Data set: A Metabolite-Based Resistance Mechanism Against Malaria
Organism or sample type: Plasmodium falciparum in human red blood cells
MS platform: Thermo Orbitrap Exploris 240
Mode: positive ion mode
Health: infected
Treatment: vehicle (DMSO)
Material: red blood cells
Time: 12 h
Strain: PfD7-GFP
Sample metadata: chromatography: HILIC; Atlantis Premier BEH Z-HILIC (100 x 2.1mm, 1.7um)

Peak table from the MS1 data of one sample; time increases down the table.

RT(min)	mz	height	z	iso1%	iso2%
0.85	302.196	1.7e5	-	-	-
0.85	226.180	1.6e5	-	-	-
0.85	351.177	1.5e5	-	-	-
0.85	249.169	1.4e5	-	-	-
0.85	200.164	1.3e5	-	-	-
0.85	362.217	1.3e5	-	-	-
0.85	376.232	1.3e5	-	-	-
0.85	344.206	1.2e5	-	-	-
0.85	624.169	1.2e5	-	-	-
0.85	295.151	1.1e5	-	-	-
0.85	288.180	1.1e5	-	-	-
0.85	330.190	1.0e5	-	-	-
0.85	388.232	9.6e4	-	-	-
0.85	274.164	8.4e4	-	-	-
0.85	287.185	8.0e4	-	-	-
0.85	353.156	7.1e4	-	-	-
0.85	329.195	6.7e4	-	-	-
0.86	377.170	3.0e5	1	23	-
0.86	346.222	2.4e5	1	19	-
0.86	82.065	2.3e5	-	-	-
0.86	332.206	2.1e5	-	-	-
0.86	273.166	2.0e5	-	-	-
0.86	296.242	1.9e5	-	-	-
0.86	337.161	1.9e5	-	-	-
0.86	348.201	1.1e5	-	-	-
0.86	290.196	1.0e5	-	-	-
0.86	297.169	7.4e4	-	-	-
0.86	422.228	6.8e4	-	-	-
0.86	317.149	6.6e4	-	-	-
0.88	224.091	5.2e5	-	-	-
0.88	317.112	2.5e5	-	-	-
0.88	323.146	2.2e5	-	-	-
0.88	242.102	1.7e5	-	-	-
0.88	316.117	1.5e5	-	-	-
0.88	281.135	1.5e5	-	-	-
0.88	374.216	9.8e4	-	-	-
0.88	334.185	8.6e4	-	-	-
0.88	295.211	8.2e4	-	-	-
0.88	360.201	8.1e4	-	-	-
0.88	395.181	7.4e4	-	-	-
0.88	316.175	7.4e4	-	-	-
0.88	285.123	7.1e4	-	-	-
0.88	186.148	7.0e4	-	-	-
0.88	283.153	6.4e4	-	-	-
0.89	424.341	4.7e5	-	-	-
0.89	172.133	4.3e5	-	-	-
0.89	393.165	4.0e5	-	-	-
0.89	414.357	4.0e5	-	-	-
0.89	318.190	2.0e5	-	-	-
0.89	355.126	2.0e5	-	-	-
0.89	228.123	1.8e5	-	-	-
0.89	304.175	1.6e5	-	-	-
0.89	378.202	1.4e5	-	-	-
0.89	216.159	1.4e5	-	-	-
0.89	421.160	1.3e5	-	-	-
0.89	198.148	1.2e5	-	-	-
0.89	116.107	1.2e5	-	-	-
0.89	528.231	7.5e4	-	-	-
0.89	228.159	7.5e4	-	-	-
0.91	176.070	4.9e5	-	-	-
0.91	214.252	4.5e5	-	-	-
0.91	386.326	3.0e5	-	-	-
0.91	237.169	2.9e5	-	-	-
0.91	230.247	2.8e5	-	-	-
0.91	398.326	2.4e5	-	-	-
0.91	652.410	2.3e5	-	-	-
0.91	402.357	2.3e5	-	-	-
0.91	372.310	2.2e5	-	-	-
0.91	244.117	2.2e5	-	-	-
0.91	226.107	2.1e5	-	-	-
0.91	268.175	2.0e5	-	-	-
0.91	254.159	1.7e5	-	-	-
0.91	183.149	1.6e5	-	-	-
0.91	423.176	1.4e5	-	-	-
0.91	423.274	1.4e5	-	-	-
0.91	154.086	1.4e5	-	-	-
0.91	401.261	1.4e5	-	-	-
0.91	379.248	1.3e5	-	-	-
0.91	290.159	1.3e5	-	-	-
0.91	298.185	1.2e5	-	-	-
0.91	619.162	1.1e5	-	-	-
0.91	650.438	1.0e5	-	-	-
0.91	512.202	9.2e4	-	-	-
0.92	170.117	5.3e5	-	-	-
0.92	198.160	4.8e5	-	-	-
0.92	608.384	4.6e5	-	-	-
0.92	277.104	4.5e5	-	-	-
0.92	228.232	4.4e5	-	-	-
0.92	287.080	3.3e5	-	-	-
0.92	214.107	3.2e5	-	-	-
0.92	188.128	3.2e5	-	-	-
0.92	284.206	3.1e5	-	-	-
0.92	391.149	3.0e5	-	-	-
0.92	202.180	3.0e5	-	-	-
0.92	363.154	2.8e5	-	-	-
0.92	282.191	2.8e5	-	-	-
0.92	125.107	2.7e5	-	-	-
0.92	139.123	2.6e5	-	-	-
0.92	321.130	2.6e5	-	-	-
0.92	347.123	2.5e5	-	-	-
0.92	133.086	2.5e5	-	-	-
0.92	223.154	2.3e5	-	-	-
0.92	190.086	2.3e5	-	-	-
0.92	177.112	2.1e5	-	-	-
0.92	274.201	2.0e5	-	-	-
0.92	258.170	1.9e5	-	-	-
0.92	334.222	1.9e5	-	-	-
0.92	182.190	1.9e5	-	-	-
0.92	246.097	1.8e5	-	-	-
0.92	222.149	1.7e5	-	-	-
0.92	270.191	1.7e5	-	-	-
0.92	232.118	1.7e5	-	-	-
0.92	238.164	1.6e5	-	-	-
0.92	200.091	1.6e5	-	-	-
0.92	349.139	1.5e5	-	-	-
0.92	379.149	1.4e5	-	-	-
0.92	167.154	1.4e5	-	-	-
0.92	267.180	1.4e5	-	-	-
0.92	272.185	1.3e5	-	-	-
0.92	328.232	1.2e5	-	-	-
0.92	188.164	1.1e5	-	-	-
0.92	216.195	1.1e5	-	-	-
0.92	381.166	9.7e4	-	-	-
0.92	286.201	9.3e4	-	-	-
0.92	215.125	8.9e4	-	-	-
0.92	211.144	8.2e4	-	-	-
0.92	562.342	8.0e4	-	-	-
0.92	703.573	6.8e4	-	-	-
0.92	362.253	6.7e4	-	-	-
0.92	219.174	6.7e4	-	-	-
0.92	158.117	6.1e4	-	-	-
0.94	190.979	4.3e5	-	-	-
0.94	186.981	3.5e5	-	-	-
0.94	192.976	2.5e5	-	-	-
0.94	151.096	2.5e5	-	-	-
0.94	122.096	2.0e5	-	-	-
0.94	184.144	1.9e5	-	-	-
0.94	178.122	1.4e5	-	-	-
0.94	149.952	1.3e5	-	-	-
0.94	182.985	1.1e5	-	-	-
0.94	125.986	1.1e5	-	-	-
0.94	151.035	8.1e4	-	-	-
0.95	185.983	3.5e5	-	-	-
0.95	100.112	2.0e5	-	-	-
0.95	181.988	2.0e5	-	-	-
0.95	97.076	1.9e5	-	-	-
0.95	167.012	1.5e5	-	-	-
0.95	494.811	1.3e5	-	-	-
0.95	243.279	1.1e5	-	-	-
0.95	303.883	1.1e5	-	-	-
0.95	131.118	1.0e5	-	-	-
0.95	139.988	7.5e4	-	-	-
0.95	118.122	6.9e4	-	-	-
0.95	225.126	6.6e4	-	-	-
0.97	128.070	6.6e4	-	-	-
0.98	90.091	1.0e5	-	-	-
1.00	173.078	2.0e5	-	-	-
1.00	168.123	7.1e4	-	-	-
1.03	243.182	6.5e4	2	27	-
1.08	123.055	4.9e5	1	15	-
1.09	88.075	2.2e5	-	-	-
1.09	194.117	2.0e5	-	-	-
1.11	97.039	4.3e5	-	-	-
1.11	232.154	9.3e4	1	11	-
1.15	168.065	1.8e5	-	-	-
1.20	139.123	1.1e5	-	-	-
1.21	97.039	4.9e5	1	4	-
1.21	171.149	2.4e5	-	-	-
1.21	113.107	2.2e5	-	-	-
1.21	393.338	7.1e4	-	-	-
1.23	88.075	2.5e5	-	-	-
1.23	375.321	2.2e5	1	25	-
1.23	168.065	2.1e5	1	10	-
1.26	75.100	1.7e5	-	-	-
1.27	115.123	1.2e5	-	-	-
1.31	343.331	7.0e4	1	24	-
1.32	74.060	1.7e5	-	-	-
1.32	101.071	9.3e4	-	-	-
1.32	113.071	6.1e4	-	-	-
1.34	144.982	2.1e5	-	-	-
1.34	228.268	1.0e5	-	-	-
1.35	315.133	8.3e4	1	22	-
1.38	708.510	3.5e5	1	50	-
1.38	144.982	2.0e5	-	-	-
1.38	360.362	9.5e4	-	-	-
1.38	310.222	7.7e4	-	-	-
1.40	182.081	4.7e5	-	-	-
1.40	150.055	2.8e5	-	-	-
1.40	344.227	2.6e5	-	-	-
1.40	388.253	1.9e5	1	16	16
1.40	393.165	1.6e5	1	25	-
1.40	432.279	1.6e5	1	22	-
1.40	394.352	1.1e5	-	-	-
1.40	476.306	1.0e5	1	23	-
1.40	364.341	9.7e4	-	-	-
1.40	146.980	8.9e4	-	-	-
1.40	520.331	7.6e4	1	23	-
1.40	352.232	7.4e4	-	-	-
1.41	300.201	5.5e5	1	12	-
1.41	426.357	5.1e5	-	-	-
